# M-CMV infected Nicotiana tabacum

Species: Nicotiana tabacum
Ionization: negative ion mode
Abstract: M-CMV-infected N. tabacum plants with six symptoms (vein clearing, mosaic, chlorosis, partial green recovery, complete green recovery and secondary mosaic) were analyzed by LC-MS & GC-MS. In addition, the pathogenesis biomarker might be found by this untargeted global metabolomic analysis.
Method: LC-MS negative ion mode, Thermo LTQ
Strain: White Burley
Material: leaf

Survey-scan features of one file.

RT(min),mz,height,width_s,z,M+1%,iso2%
0.72,196.1,1.9e3,2,-,-,-
0.72,520.0,1.8e3,3,-,-,-
0.72,152.1,1.7e3,4,-,-,-
0.72,519.0,1.4e3,2,-,-,-
0.72,293.1,1.2e3,6,-,-,-
0.72,481.1,1.2e3,3,-,-,-
0.72,489.1,9.5e2,3,-,-,-
0.72,522.0,8.8e2,5,-,-,-
0.72,238.1,8.7e2,5,-,-,-
0.72,507.2,7.9e2,4,-,-,-
0.72,775.8,7.2e2,5,-,-,-
0.72,496.9,7.1e2,7,-,-,-
0.73,299.1,4.9e3,4,-,-,-
0.73,212.0,3.7e3,4,-,-,-
0.73,256.2,2.4e3,12,-,-,-
0.73,257.0,2.3e3,6,-,-,-
0.73,392.0,1.9e3,3,-,-,-
0.73,482.1,1.8e3,3,-,-,-
0.73,478.9,1.7e3,2,-,-,-
0.73,422.0,1.7e3,2,-,-,-
0.73,295.1,1.5e3,4,-,-,-
0.73,346.1,1.5e3,7,-,-,-
0.73,297.0,1.3e3,7,-,-,-
0.73,408.0,1.2e3,2,-,-,-
0.73,487.2,1.1e3,2,-,-,-
0.73,424.1,1.1e3,3,-,-,-
0.73,617.0,9.4e2,3,-,-,-
0.73,310.1,8.9e2,6,-,-,-
0.73,523.1,8.7e2,5,-,-,-
0.73,507.9,8.1e2,3,-,-,-
0.73,460.3,7.9e2,4,-,-,-
0.74,354.2,5.9e3,4,-,-,-
0.74,130.3,4.5e3,4,-,-,-
0.74,418.2,1.8e3,5,-,-,-
0.74,561.2,1.3e3,3,-,-,-
0.74,608.1,1.1e3,3,-,-,-
0.74,259.0,6.3e3,3,-,-,-
0.74,260.1,4.1e3,4,-,-,-
0.74,172.1,3.5e3,3,-,-,-
0.74,552.9,1.9e3,3,-,-,-
